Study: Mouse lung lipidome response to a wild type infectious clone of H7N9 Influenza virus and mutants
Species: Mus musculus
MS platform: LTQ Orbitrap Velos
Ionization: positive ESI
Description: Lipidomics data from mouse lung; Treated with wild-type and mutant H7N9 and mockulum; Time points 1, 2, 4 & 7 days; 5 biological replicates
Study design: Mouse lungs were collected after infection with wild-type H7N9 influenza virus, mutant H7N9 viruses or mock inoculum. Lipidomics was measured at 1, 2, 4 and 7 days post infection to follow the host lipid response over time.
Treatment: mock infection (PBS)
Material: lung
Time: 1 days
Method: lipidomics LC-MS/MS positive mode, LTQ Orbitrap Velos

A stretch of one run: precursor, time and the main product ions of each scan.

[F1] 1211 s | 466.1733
[311.3803] 12 | [312.3481] 5 | [403.3882] 8 | [421.4350] 18 | [423.3714] 6
[447.3485] 52 | [448.4308] 56 | [449.1971] 100

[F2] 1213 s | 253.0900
[59.0701] 21 | [169.0839] 5 | [193.0465] 19 | [195.0084] 57 | [197.0329] 8
[207.1874] 11 | [211.0684] 64 | [217.2119] 27 | [235.1210] 100 | [236.2247] 8

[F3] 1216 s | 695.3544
[233.2033] 30 | [510.5279] 64 | [597.7106] 58 | [621.3865] 99 | [622.4202] 100
[635.2308] 47 | [637.4841] 49 | [677.6415] 95 | [678.5487] 31 | [686.4296] 47

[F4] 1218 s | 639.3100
[184.0722] 9 | [393.0841] 6 | [394.0871] 11 | [395.0898] 9 | [471.1219] 5
[526.1802] 20 | [527.1837] 37 | [582.2427] 25 | [583.2460] 100 | [639.3069] 11

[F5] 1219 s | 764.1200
[184.0721] 100 | [185.0747] 6 | [221.1870] 4 | [231.2907] 4 | [343.2030] 4
[404.9310] 4 | [539.0620] 4 | [610.8126] 4 | [621.6313] 4 | [674.2778] 4

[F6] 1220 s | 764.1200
[183.9996] 45 | [577.6914] 13 | [578.6755] 40 | [579.5577] 90 | [623.5803] 17
[664.4493] 13 | [703.3733] 15 | [705.3704] 15 | [745.6259] 49 | [746.6080] 100

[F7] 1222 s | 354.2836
[103.0563] 100 | [175.0750] 66 | [266.8984] 3 | [309.2421] 3 | [319.2615] 3
[336.3689] 15 | [337.2482] 41

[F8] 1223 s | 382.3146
[103.0355] 100 | [175.0637] 56 | [290.3425] 7 | [322.0691] 9 | [324.1626] 9
[337.3132] 24 | [346.2823] 8 | [347.1705] 7 | [364.3577] 68 | [365.2542] 17

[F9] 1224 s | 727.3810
[184.0724] 26 | [219.1749] 7 | [338.6598] 7 | [369.1807] 41 | [557.1996] 20
[576.2067] 8 | [607.5659] 12 | [613.2652] 86 | [631.8651] 7 | [669.3288] 100

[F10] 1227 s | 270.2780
[158.0975] 100 | [195.0673] 5 | [211.1868] 4 | [213.1400] 4 | [225.0625] 4
[234.2650] 4 | [235.2267] 8 | [252.2155] 52 | [253.1970] 43

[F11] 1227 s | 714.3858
[181.0251] 4 | [283.1081] 4 | [313.1186] 12 | [369.1812] 57 | [557.2039] 33
[613.2662] 100 | [669.3287] 97

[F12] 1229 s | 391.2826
[113.0415] 35 | [148.9542] 88 | [166.9454] 20 | [195.0696] 5 | [251.0771] 9
[261.1641] 19 | [279.1000] 100 | [373.3255] 11

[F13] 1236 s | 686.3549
[149.0443] 13 | [184.0724] 100 | [221.0840] 10 | [341.0146] 15 | [343.0135] 10
[355.0695] 12 | [357.0658] 14 | [359.0265] 21 | [360.0261] 10 | [361.0247] 24

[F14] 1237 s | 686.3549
[183.9796] 19 | [355.1148] 15 | [357.0887] 17 | [429.1775] 41 | [430.1484] 29
[431.0726] 100 | [546.4045] 16 | [588.4771] 17 | [668.6058] 30 | [669.4084] 53

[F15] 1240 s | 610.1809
[149.0441] 19 | [184.0723] 55 | [185.0760] 10 | [221.0832] 27 | [239.0937] 12
[281.0499] 15 | [285.0082] 35 | [299.0602] 23 | [355.0681] 100 | [400.9828] 13

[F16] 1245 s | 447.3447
[99.0269] 20 | [141.0479] 73 | [148.9765] 10 | [289.1098] 100 | [307.1327] 36
[384.2415] 9 | [387.2391] 9 | [402.2503] 11 | [429.3373] 60 | [430.9596] 88

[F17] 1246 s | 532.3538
[100.1117] 11 | [319.1074] 5 | [375.1702] 100 | [391.3176] 8 | [431.2326] 76
[472.8732] 4 | [487.2943] 29

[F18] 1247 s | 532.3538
[391.2856] 6 | [431.2000] 22 | [487.2504] 100 | [514.3405] 14 | [515.4149] 5

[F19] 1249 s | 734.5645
[183.9908] 100 | [549.5712] 15 | [716.5601] 11 | [717.5306] 3

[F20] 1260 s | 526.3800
[104.1066] 45 | [105.1099] 14 | [184.0724] 100 | [185.0761] 37 | [186.0767] 26
[283.2617] 4 | [470.1187] 4 | [508.3638] 11 | [526.3753] 21

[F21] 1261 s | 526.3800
[184.0067] 19 | [185.0117] 8 | [186.0026] 4 | [506.4230] 4 | [507.4412] 20
[508.3819] 100

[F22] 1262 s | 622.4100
[184.0344] 100 | [481.4003] 16 | [524.4905] 3 | [562.3457] 7 | [563.5059] 4
[577.5385] 11 | [578.5012] 40 | [579.5281] 3 | [604.5411] 10 | [605.4437] 5

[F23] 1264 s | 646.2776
[225.9594] 48 | [306.0741] 13 | [505.4613] 21 | [506.4091] 52 | [602.5658] 100
[627.4572] 11 | [628.4111] 64 | [629.4371] 13 | [637.2040] 76 | [638.1235] 12

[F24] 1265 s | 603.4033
[364.3675] 6 | [365.2753] 7 | [505.5337] 3 | [543.5245] 6 | [544.7725] 7
[545.3936] 100 | [585.5276] 16 | [586.4988] 3 | [594.5017] 6

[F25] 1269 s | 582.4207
[283.2964] 7 | [441.4449] 18 | [519.4960] 11 | [524.3837] 69 | [525.2061] 24
[526.2200] 100 | [527.2888] 10 | [537.5933] 14 | [564.3536] 33 | [565.5233] 29

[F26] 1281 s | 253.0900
[150.9878] 9 | [193.0600] 16 | [194.9669] 44 | [197.1266] 15 | [207.1385] 12
[210.9590] 69 | [217.1332] 31 | [225.2123] 8 | [235.1187] 100 | [236.0907] 8

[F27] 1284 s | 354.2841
[103.0360] 100 | [175.0406] 65 | [309.2851] 4 | [336.3828] 16 | [337.2572] 43

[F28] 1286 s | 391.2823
[113.0605] 38 | [148.9084] 89 | [166.9658] 25 | [195.0563] 7 | [261.0768] 21
[279.1207] 100 | [346.1046] 3 | [373.2903] 15 | [374.1925] 3

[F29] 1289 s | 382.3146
[103.0133] 100 | [175.0414] 45 | [319.2301] 11 | [322.1103] 6 | [323.3759] 4
[324.2623] 4 | [336.3475] 9 | [337.3125] 26 | [364.3286] 52 | [365.3088] 15

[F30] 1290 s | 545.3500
[464.4032] 17 | [482.3265] 34 | [484.9810] 14 | [486.2725] 22 | [487.3476] 100
[499.5913] 17 | [500.5064] 27 | [515.0880] 16 | [527.2445] 95 | [528.2912] 32
